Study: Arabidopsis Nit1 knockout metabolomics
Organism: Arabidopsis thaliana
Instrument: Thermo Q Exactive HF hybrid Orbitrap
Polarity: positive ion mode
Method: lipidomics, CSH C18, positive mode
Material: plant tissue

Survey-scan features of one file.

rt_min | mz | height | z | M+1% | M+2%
3.53 | 403.7705 | 1.1e6 | 2 | 59 | -
3.53 | 214.1018 | 9.5e5 | - | - | -
3.53 | 813.5132 | 1.9e6 | 1 | 49 | 25
3.53 | 312.3264 | 1.8e6 | 1 | 29 | -
3.53 | 131.1625 | 1.1e6 | - | - | -
3.53 | 728.4874 | 6.5e5 | - | - | -
3.54 | 301.1412 | 2.7e6 | 1 | 18 | -
3.54 | 413.2664 | 2.1e6 | 1 | 28 | -
3.54 | 780.4819 | 8.1e5 | 1 | 66 | -
3.54 | 368.4255 | 6.0e5 | 1 | 27 | -
3.55 | 479.3736 | 1.2e6 | 1 | 45 | -
3.55 | 770.5334 | 8.9e5 | 1 | 51 | -
3.56 | 884.6023 | 2.2e6 | 1 | 55 | -
3.56 | 187.6235 | 1.2e6 | - | - | -
3.56 | 187.6289 | 7.6e5 | - | - | -
3.56 | 409.3792 | 6.4e5 | - | - | -
3.56 | 420.7733 | 7.0e5 | 2 | 60 | -
3.57 | 231.6419 | 1.8e6 | - | - | -
3.57 | 335.2584 | 1.4e6 | - | - | -
3.57 | 954.6159 | 1.3e6 | 1 | 54 | -
3.57 | 947.5134 | 1.3e6 | 1 | 49 | 18
3.57 | 782.5339 | 1.1e6 | 1 | 48 | -
3.57 | 231.6493 | 1.1e6 | - | - | -
3.57 | 307.2272 | 9.8e5 | - | - | -
3.57 | 231.8926 | 9.6e5 | - | - | -
3.57 | 567.4418 | 7.8e5 | - | - | -
3.57 | 232.8805 | 6.5e5 | - | - | -
3.57 | 685.4429 | 6.1e5 | 1 | 41 | -
3.57 | 953.5978 | 5.9e5 | - | - | -
3.57 | 231.9001 | 5.8e5 | - | - | -
3.57 | 841.5454 | 5.6e5 | - | - | -
3.58 | 828.5392 | 1.6e6 | 1 | 48 | 9
3.58 | 408.7732 | 1.4e6 | 2 | 50 | -
3.58 | 816.5394 | 1.4e6 | 1 | 53 | 19
3.58 | 800.5448 | 7.2e5 | 1 | 52 | -
3.59 | 364.3578 | 1.3e6 | 1 | 28 | -
3.59 | 141.0005 | 3.5e6 | - | - | -
3.59 | 427.3575 | 2.3e6 | 1 | 30 | -
3.59 | 214.0777 | 1.4e6 | - | - | -
3.60 | 830.5915 | 1.2e6 | 1 | 55 | 14
3.61 | 812.5054 | 1.9e6 | 1 | 53 | -
3.61 | 473.3185 | 1.8e6 | 1 | 31 | -
3.61 | 560.4233 | 5.3e5 | - | - | -
3.61 | 597.4132 | 4.7e6 | 1 | 37 | 8
3.61 | 395.3676 | 3.0e6 | 1 | 32 | -
3.61 | 592.4579 | 3.0e6 | 1 | 38 | 8
3.61 | 784.5133 | 2.9e6 | 1 | 46 | 13
3.61 | 1171.8371 | 1.1e6 | 1 | 86 | 37
3.61 | 791.5639 | 7.2e5 | - | - | -
3.61 | 796.5473 | 7.2e5 | 1 | 46 | -
3.62 | 774.5653 | 3.4e6 | 1 | 47 | 12
3.62 | 845.5031 | 2.3e6 | 1 | 53 | 14
3.62 | 595.4727 | 1.7e6 | 1 | 44 | -
3.62 | 694.5026 | 1.7e6 | 1 | 37 | 8
3.62 | 789.4690 | 1.5e6 | 1 | 46 | 11
3.62 | 567.4205 | 6.8e5 | - | - | -
3.63 | 842.5548 | 2.8e6 | 1 | 43 | 11
3.63 | 840.5455 | 1.3e6 | - | - | -
3.63 | 463.3785 | 6.8e5 | - | - | -
3.64 | 351.2686 | 4.9e6 | 1 | 25 | -
3.64 | 806.5075 | 3.7e6 | 1 | 44 | 12
3.64 | 708.4610 | 3.1e6 | 1 | 44 | 10
3.64 | 811.4646 | 1.1e6 | 1 | 47 | 15
3.64 | 730.4413 | 6.1e5 | 1 | 35 | -
3.64 | 420.7734 | 5.6e5 | 2 | 77 | -
3.64 | 301.1412 | 2.7e6 | - | - | -
3.64 | 324.2173 | 2.3e6 | 1 | 22 | -
3.64 | 826.5970 | 2.2e6 | 1 | 53 | 15
3.64 | 413.2666 | 2.2e6 | 1 | 27 | -
3.64 | 430.8045 | 1.0e6 | 2 | 61 | -
3.64 | 955.5921 | 9.1e5 | 1 | 53 | 18
3.64 | 156.1133 | 8.8e5 | - | - | -
3.64 | 732.4822 | 8.4e5 | 1 | 42 | -
3.64 | 422.8071 | 5.8e5 | 2 | 56 | -
3.64 | 900.5943 | 5.7e5 | 1 | 43 | -
3.64 | 583.4370 | 5.5e5 | - | - | -
3.64 | 543.4416 | 5.3e5 | 1 | 43 | -
3.64 | 187.0577 | 5.3e5 | - | - | -
3.65 | 680.5106 | 6.9e5 | 1 | 37 | -
3.66 | 545.4572 | 2.5e6 | 1 | 39 | 8
3.66 | 822.5144 | 2.1e6 | 1 | 40 | -
3.66 | 827.4697 | 1.3e6 | 1 | 43 | 13
3.66 | 805.4876 | 9.3e5 | - | - | -
3.67 | 772.5496 | 4.7e6 | 1 | 49 | -
3.67 | 214.0802 | 1.3e6 | - | - | -
3.67 | 688.4923 | 9.5e5 | 1 | 41 | -
3.67 | 214.1015 | 8.7e5 | - | - | -
3.67 | 479.3738 | 7.9e5 | 1 | 31 | -
3.68 | 776.5236 | 3.2e6 | 1 | 58 | -
3.68 | 360.3241 | 2.9e6 | 1 | 26 | -
3.68 | 832.5262 | 2.3e6 | 1 | 48 | 13
3.68 | 950.6365 | 2.3e6 | 1 | 55 | -
3.68 | 810.5249 | 1.5e6 | 1 | 45 | -
3.68 | 770.5339 | 1.2e6 | 1 | 41 | -
3.68 | 794.5325 | 7.1e5 | 1 | 53 | -
3.68 | 476.3294 | 7.0e5 | 1 | 30 | -
3.68 | 675.6771 | 6.3e5 | - | - | -
3.68 | 820.5499 | 4.4e6 | 1 | 55 | 18
3.68 | 410.7783 | 2.8e6 | 2 | 55 | -
3.68 | 571.4365 | 2.3e6 | 1 | 33 | 8
3.68 | 571.4730 | 1.5e6 | 1 | 41 | 11
3.68 | 848.5303 | 1.5e6 | 1 | 48 | 7
3.68 | 771.4454 | 7.5e5 | 1 | 40 | -
3.68 | 831.5013 | 7.1e5 | - | - | -
3.68 | 710.5000 | 7.0e5 | 1 | 48 | 38
3.68 | 853.4845 | 6.6e5 | 1 | 57 | -
3.68 | 188.0550 | 5.6e5 | - | - | -
3.69 | 774.5647 | 4.1e6 | 1 | 48 | 14
3.69 | 425.8018 | 3.3e6 | 2 | 51 | -
3.69 | 957.5558 | 2.3e6 | 1 | 64 | 24
3.69 | 236.1678 | 1.9e6 | - | - | -
3.69 | 800.5440 | 1.7e6 | 1 | 44 | -
3.69 | 840.5433 | 1.3e6 | 1 | 51 | -
3.69 | 782.5345 | 1.3e6 | 1 | 53 | -
3.69 | 952.5997 | 1.2e6 | 1 | 62 | 23
3.69 | 796.5478 | 1.0e6 | 1 | 38 | -
3.69 | 187.0618 | 9.6e5 | - | - | -
3.69 | 814.5599 | 6.2e5 | 1 | 47 | -
3.70 | 783.4795 | 2.6e6 | 1 | 43 | 12
3.70 | 778.5235 | 2.4e6 | 1 | 41 | 13
3.70 | 589.4834 | 2.4e6 | 1 | 36 | -
3.70 | 786.5722 | 2.0e6 | 1 | 46 | 8
3.70 | 395.3676 | 1.7e6 | 1 | 32 | -
3.70 | 845.5030 | 1.6e6 | 1 | 48 | -
3.70 | 890.5894 | 1.4e6 | 1 | 38 | -
3.70 | 714.5078 | 1.3e6 | 1 | 45 | -
3.70 | 834.5520 | 6.9e5 | - | - | -
3.70 | 413.3780 | 5.3e5 | 1 | 42 | -
3.70 | 806.5340 | 9.3e5 | 1 | 70 | -
3.70 | 770.4905 | 7.5e5 | 1 | 40 | -
3.70 | 569.4577 | 5.6e5 | - | - | -
3.71 | 702.2146 | 4.7e6 | 1 | 61 | 49
3.71 | 435.3472 | 2.9e6 | - | - | -
3.71 | 301.1412 | 2.7e6 | 1 | 18 | -
3.71 | 786.5055 | 2.7e6 | 1 | 65 | -
3.71 | 879.7213 | 2.2e6 | - | - | -
3.71 | 451.3552 | 1.5e6 | - | - | -
3.71 | 758.4978 | 1.5e6 | 1 | 49 | -
3.71 | 793.4871 | 1.4e6 | 1 | 45 | -
3.71 | 798.5654 | 1.3e6 | 1 | 54 | -
3.71 | 300.1449 | 1.1e6 | - | - | -
3.71 | 824.5810 | 8.8e5 | 1 | 51 | -
3.71 | 492.3821 | 8.7e5 | - | - | -
3.71 | 824.5420 | 7.3e5 | 1 | 52 | -
3.71 | 281.1653 | 6.2e5 | - | - | -
3.71 | 816.5760 | 6.1e5 | - | - | -
3.71 | 437.3459 | 5.5e5 | - | - | -
3.72 | 945.5557 | 4.1e6 | 1 | 58 | 19
3.72 | 409.7810 | 1.9e6 | 2 | 53 | -
3.72 | 492.4053 | 1.6e6 | 1 | 36 | -
3.72 | 401.7836 | 1.5e6 | 2 | 49 | -
3.72 | 475.3788 | 1.3e6 | 1 | 31 | -
3.73 | 940.6003 | 4.6e6 | 1 | 52 | 19
3.73 | 863.4961 | 3.3e6 | 1 | 50 | 18
3.73 | 232.1198 | 1.1e6 | - | - | -
3.73 | 216.0947 | 8.3e5 | - | - | -
3.73 | 885.4783 | 7.3e5 | 1 | 52 | -
3.73 | 141.0005 | 3.5e6 | 1 | 8 | 5
3.73 | 214.1020 | 1.1e6 | - | - | -
3.74 | 205.0862 | 5.4e6 | - | - | -
3.75 | 730.5025 | 1.4e6 | 1 | 51 | 16
3.76 | 857.5187 | 4.9e6 | - | - | -
3.76 | 879.5008 | 2.6e6 | 1 | 48 | 14
3.76 | 726.5078 | 1.6e6 | 1 | 53 | 13
3.76 | 567.4206 | 1.1e6 | - | - | -
3.76 | 816.5389 | 1.0e6 | 1 | 50 | -
3.76 | 533.4146 | 6.3e5 | 1 | 45 | -
3.76 | 137.8536 | 5.6e5 | - | - | -
3.76 | 646.4444 | 5.3e5 | - | - | -
3.76 | 762.5143 | 5.1e6 | 1 | 54 | -
3.76 | 772.5498 | 2.7e6 | 1 | 53 | -
3.76 | 389.1347 | 1.4e6 | 1 | 22 | -
3.76 | 860.6019 | 1.4e6 | 1 | 45 | 14
3.76 | 613.4267 | 9.9e5 | 1 | 39 | -
3.76 | 667.4324 | 8.9e5 | 1 | 34 | -
3.76 | 408.7734 | 8.8e5 | - | - | -
3.77 | 767.4708 | 3.4e6 | 1 | 45 | -
3.77 | 784.5126 | 1.3e6 | 1 | 42 | -
3.77 | 595.4732 | 7.5e5 | 1 | 44 | -
3.78 | 808.5498 | 4.0e6 | 1 | 49 | 19
3.78 | 585.4121 | 2.9e6 | 1 | 38 | 8
3.78 | 337.2740 | 1.2e6 | 1 | 27 | -
3.78 | 306.2794 | 9.2e5 | 1 | 29 | -
3.78 | 820.5228 | 8.6e5 | 1 | 47 | -
3.78 | 366.2642 | 8.1e5 | - | - | -
3.78 | 383.3676 | 5.2e6 | 1 | 30 | -
3.78 | 580.4579 | 4.2e6 | 1 | 38 | 8
3.78 | 404.7784 | 2.2e6 | 2 | 51 | -
3.78 | 1147.8376 | 7.5e5 | 1 | 104 | -
3.79 | 559.4366 | 2.5e6 | 1 | 42 | 10
3.79 | 766.5480 | 1.0e6 | 1 | 49 | -
3.79 | 836.5299 | 5.9e5 | 1 | 48 | -
3.80 | 759.4449 | 7.6e5 | 1 | 43 | -
3.81 | 782.4977 | 2.0e6 | 1 | 44 | -
3.81 | 715.4316 | 1.1e6 | 1 | 46 | -
3.81 | 770.5337 | 9.3e5 | 1 | 47 | -
3.81 | 660.4278 | 6.8e5 | 1 | 39 | -
3.82 | 615.3686 | 3.9e6 | 1 | 46 | 11
3.82 | 702.4737 | 2.0e6 | 1 | 49 | 12
3.82 | 413.2665 | 8.6e5 | 1 | 44 | -
3.83 | 441.2978 | 1.0e6 | 1 | 31 | -
3.83 | 592.4576 | 1.3e6 | 1 | 36 | -
3.83 | 884.5562 | 1.1e6 | 1 | 55 | 20
3.83 | 597.4134 | 8.1e5 | 1 | 37 | -
3.83 | 188.3781 | 7.5e5 | - | - | -
3.83 | 395.3673 | 6.9e5 | 1 | 39 | -
3.84 | 816.5769 | 1.8e6 | 1 | 43 | -
3.84 | 188.1274 | 1.7e6 | 2 | 13 | -
3.84 | 804.5401 | 1.5e6 | 1 | 40 | -
3.84 | 188.1328 | 1.1e6 | - | - | -
3.84 | 956.6301 | 1.1e6 | - | - | -
3.84 | 464.3735 | 1.1e6 | 1 | 28 | -
3.84 | 949.5290 | 9.9e5 | 1 | 55 | -
3.84 | 493.4406 | 8.8e5 | 1 | 40 | -
3.84 | 475.4306 | 7.9e5 | 1 | 42 | -
3.84 | 206.0895 | 7.1e5 | - | - | -
3.84 | 233.3845 | 6.4e5 | - | - | -
3.85 | 832.5249 | 8.6e5 | - | - | -
3.85 | 159.0112 | 5.9e5 | - | - | -
3.86 | 826.5968 | 2.3e6 | 1 | 54 | -
3.86 | 693.4493 | 1.4e6 | - | - | -
3.86 | 798.5660 | 1.4e6 | - | - | -
3.86 | 830.5542 | 1.3e6 | - | - | -
3.86 | 790.5566 | 1.1e6 | - | - | -
3.86 | 595.4703 | 8.9e5 | - | - | -
3.86 | 791.5405 | 5.2e6 | - | - | -
3.87 | 729.4932 | 3.6e6 | 1 | 67 | -
3.87 | 834.6119 | 2.0e6 | - | - | -
3.87 | 309.2424 | 1.9e6 | - | - | -
3.87 | 469.2798 | 1.4e6 | - | - | -
3.87 | 489.3569 | 9.2e5 | - | - | -
3.88 | 602.4761 | 4.8e6 | - | - | -
3.88 | 146.3599 | 4.7e6 | - | - | -
3.88 | 146.3637 | 4.0e6 | - | - | -
3.88 | 233.1902 | 3.2e6 | - | - | -
3.88 | 191.6361 | 3.0e6 | - | - | -
3.88 | 333.2424 | 2.4e6 | - | - | -
3.88 | 764.1305 | 2.3e6 | - | - | -
3.88 | 305.2111 | 2.2e6 | - | - | -
3.88 | 776.0100 | 2.1e6 | - | - | -
3.88 | 337.2740 | 2.1e6 | - | - | -
3.88 | 753.3067 | 2.1e6 | - | - | -
3.88 | 146.6109 | 2.0e6 | - | - | -
3.88 | 515.3738 | 1.9e6 | - | - | -
3.88 | 353.2687 | 1.9e6 | - | - | -
3.88 | 475.3421 | 1.9e6 | - | - | -
3.88 | 461.3262 | 1.8e6 | - | - | -
3.88 | 146.6143 | 1.7e6 | - | - | -
3.88 | 765.9155 | 1.7e6 | - | - | -
3.88 | 128.0620 | 1.6e6 | - | - | -
3.88 | 215.1795 | 8.7e5 | - | - | -
3.88 | 191.8817 | 7.4e5 | - | - | -
3.88 | 129.0698 | 7.0e5 | - | - | -
3.88 | 191.8861 | 6.2e5 | - | - | -
3.88 | 261.2214 | 8.6e5 | - | - | -
3.88 | 215.0881 | 8.3e5 | - | - | -
3.89 | 159.0303 | 1.4e6 | - | - | -
3.91 | 778.9293 | 1.9e6 | - | - | -
3.92 | 184.0735 | 3.6e6 | - | - | -
3.94 | 775.5370 | 2.8e6 | 1 | 52 | -
3.94 | 153.3714 | 7.6e5 | - | - | -
3.95 | 238.9001 | 5.3e6 | - | - | -
3.95 | 826.5956 | 4.4e6 | 1 | 57 | -
3.95 | 792.5616 | 3.9e6 | - | - | -
3.95 | 238.9078 | 3.1e6 | - | - | -
3.95 | 596.4760 | 2.7e6 | - | - | -
3.95 | 711.4784 | 1.9e6 | - | - | -
3.95 | 304.2140 | 1.2e6 | - | - | -
3.95 | 757.5240 | 1.1e6 | - | - | -
3.95 | 153.3679 | 1.0e6 | - | - | -
3.95 | 630.5097 | 9.0e5 | - | - | -
3.95 | 822.5651 | 3.8e6 | 1 | 44 | -
3.95 | 785.5529 | 2.3e6 | 1 | 18 | -
3.95 | 982.6458 | 1.7e6 | - | - | -
3.97 | 411.7858 | 2.1e6 | 2 | 70 | -
3.97 | 808.5489 | 8.6e5 | - | - | -
3.97 | 568.4275 | 6.6e5 | - | - | -
3.97 | 420.3193 | 5.3e5 | - | - | -
3.97 | 752.5312 | 4.3e6 | 1 | 49 | 15
3.97 | 208.6311 | 1.8e6 | - | - | -
3.97 | 591.4984 | 1.4e6 | 1 | 62 | -
3.97 | 208.6374 | 1.1e6 | - | - | -
3.97 | 792.5250 | 1.1e6 | - | - | -
3.97 | 413.8013 | 9.5e5 | 2 | 60 | -
3.97 | 208.8821 | 8.5e5 | - | - | -
3.97 | 208.8880 | 5.8e5 | - | - | -
3.98 | 415.2247 | 1.4e6 | - | - | -
3.98 | 445.3679 | 9.9e5 | - | - | -
3.98 | 214.1004 | 9.6e5 | - | - | -
3.98 | 465.2615 | 8.0e5 | - | - | -
3.99 | 311.2587 | 9.5e5 | - | - | -
3.99 | 190.1246 | 4.0e6 | 2 | 11 | -
3.99 | 141.0005 | 3.4e6 | - | - | -
3.99 | 765.4717 | 3.2e6 | 1 | 43 | 15
3.99 | 142.8653 | 2.8e6 | - | - | -
3.99 | 190.1302 | 2.6e6 | - | - | -
3.99 | 142.8689 | 1.9e6 | - | - | -
3.99 | 190.3754 | 1.8e6 | - | - | -
3.99 | 143.1162 | 1.2e6 | - | - | -
3.99 | 190.3809 | 1.2e6 | - | - | -
3.99 | 185.8681 | 9.1e5 | - | - | -
3.99 | 143.1197 | 7.8e5 | - | - | -
3.99 | 185.8733 | 7.3e5 | - | - | -
3.99 | 608.5258 | 6.5e5 | - | - | -
4.00 | 830.5926 | 1.1e6 | 1 | 44 | -
4.00 | 725.4740 | 9.5e5 | 1 | 57 | -
4.01 | 787.5234 | 1.6e6 | - | - | -
4.01 | 143.3727 | 6.2e5 | - | - | -
4.02 | 212.6326 | 8.4e5 | - | - | -
4.02 | 143.3691 | 8.3e5 | - | - | -
4.02 | 429.3732 | 8.1e5 | - | - | -
4.02 | 611.4681 | 6.6e5 | - | - | -
4.03 | 860.5566 | 5.2e6 | 1 | 46 | 19
4.03 | 764.0177 | 2.7e6 | 1 | 47 | -
4.03 | 366.3734 | 2.5e6 | 1 | 29 | -
4.03 | 184.1196 | 1.6e6 | - | - | -
4.03 | 714.5154 | 1.4e6 | 1 | 45 | -
4.03 | 433.3316 | 1.2e6 | 1 | 23 | -
4.03 | 184.1248 | 1.2e6 | - | - | -
4.03 | 844.5699 | 7.4e5 | - | - | -
4.03 | 184.3704 | 6.8e5 | - | - | -
4.03 | 392.7782 | 5.0e6 | 2 | 50 | -
4.03 | 772.5489 | 4.1e6 | 1 | 44 | 12
4.03 | 750.5070 | 3.5e6 | 1 | 37 | -
4.03 | 942.6160 | 2.5e6 | 1 | 65 | 16
4.03 | 338.3420 | 5.6e5 | - | - | -
4.04 | 876.5609 | 4.7e6 | 1 | 49 | 25
4.04 | 236.1678 | 1.8e6 | - | - | -
4.04 | 615.3687 | 1.2e6 | 1 | 46 | -
4.04 | 816.5405 | 1.1e6 | 1 | 46 | -
4.05 | 599.5039 | 4.4e6 | 1 | 38 | 8
4.05 | 859.5338 | 2.0e6 | - | - | -
4.05 | 855.4998 | 1.7e6 | 1 | 46 | -
4.05 | 802.5966 | 1.1e6 | 1 | 47 | -
4.05 | 806.5372 | 1.1e6 | 1 | 57 | -
4.05 | 947.5716 | 8.9e5 | - | - | -
4.05 | 906.6063 | 8.5e5 | - | - | -
4.05 | 824.5421 | 8.0e5 | 1 | 57 | -
4.05 | 182.1275 | 5.9e5 | - | - | -
4.05 | 341.3054 | 5.6e5 | - | - | -
4.06 | 156.1133 | 7.7e5 | - | - | -
4.06 | 200.0740 | 6.7e5 | - | - | -
4.07 | 410.7783 | 1.2e6 | 2 | 53 | -
4.07 | 205.0861 | 4.6e6 | - | - | -
4.07 | 904.6004 | 4.5e6 | 1 | 51 | -
4.07 | 769.4871 | 4.5e6 | 1 | 46 | -
4.07 | 820.5495 | 4.3e6 | 1 | 49 | -
4.07 | 959.5711 | 2.0e6 | 1 | 64 | 26
4.07 | 599.4681 | 1.9e6 | 1 | 34 | -
4.07 | 806.5809 | 9.5e5 | 1 | 62 | -
4.07 | 622.4451 | 8.5e5 | 1 | 37 | -
4.07 | 160.0759 | 5.4e5 | - | - | -
4.08 | 780.4815 | 1.7e6 | 1 | 47 | 13
4.08 | 816.5766 | 7.0e5 | - | - | -
4.08 | 757.4869 | 6.3e5 | - | - | -
4.09 | 752.5320 | 9.0e5 | 1 | 44 | -
4.09 | 216.0951 | 8.7e5 | - | - | -
4.09 | 427.3941 | 7.1e5 | 1 | 32 | -
4.09 | 366.2642 | 6.9e5 | 1 | 34 | -
4.10 | 561.4521 | 3.0e6 | 1 | 39 | -
4.10 | 768.5642 | 2.1e6 | 1 | 43 | -
4.10 | 722.5346 | 1.4e6 | 1 | 39 | 11
4.10 | 214.1020 | 1.0e6 | - | - | -
4.10 | 219.0477 | 6.8e5 | - | - | -
4.10 | 311.2585 | 6.5e5 | - | - | -
4.10 | 800.5808 | 6.4e5 | 1 | 50 | -
4.11 | 214.0777 | 1.2e6 | - | - | -
4.11 | 214.0802 | 1.1e6 | - | - | -
4.11 | 236.0741 | 7.8e5 | - | - | -
4.11 | 403.7706 | 4.7e6 | 2 | 53 | -
4.11 | 199.1887 | 1.8e6 | - | - | -
4.12 | 806.5335 | 4.6e6 | 1 | 48 | -
4.12 | 717.4477 | 1.2e6 | 1 | 50 | 12
4.12 | 301.1411 | 1.2e6 | 1 | 21 | -
4.12 | 300.1448 | 9.4e5 | - | - | -
4.12 | 408.7732 | 7.1e5 | 2 | 50 | -
4.13 | 280.1627 | 4.9e6 | - | - | -
4.13 | 776.5206 | 3.4e6 | 1 | 48 | -
4.13 | 792.5556 | 3.2e6 | - | - | -
4.13 | 324.2172 | 2.2e6 | 1 | 21 | -
4.13 | 750.5053 | 2.0e6 | 1 | 39 | -
4.13 | 795.5035 | 1.5e6 | 1 | 49 | 24
4.13 | 724.4916 | 1.2e6 | 1 | 40 | -
4.13 | 772.5498 | 7.4e5 | - | - | -
4.13 | 436.3427 | 7.2e5 | - | - | -
4.13 | 206.0896 | 6.4e5 | - | - | -
4.13 | 973.5874 | 6.3e5 | 1 | 49 | -
4.13 | 187.0577 | 5.5e5 | - | - | -
4.14 | 350.2545 | 6.3e5 | - | - | -
4.15 | 776.2327 | 2.7e6 | - | - | -
4.15 | 188.6313 | 2.3e6 | 2 | 12 | -
4.15 | 777.2332 | 2.3e6 | 1 | 61 | 36
4.15 | 909.5547 | 2.1e6 | 1 | 54 | 19
4.15 | 812.5797 | 1.9e6 | 1 | 49 | -
4.15 | 188.6367 | 1.6e6 | - | - | -
4.15 | 521.4570 | 1.1e6 | 1 | 37 | -
4.15 | 968.6320 | 1.1e6 | 1 | 42 | -
4.15 | 188.8820 | 1.0e6 | - | - | -
4.15 | 182.1275 | 7.7e5 | - | - | -
4.15 | 893.5892 | 7.2e5 | 1 | 54 | -
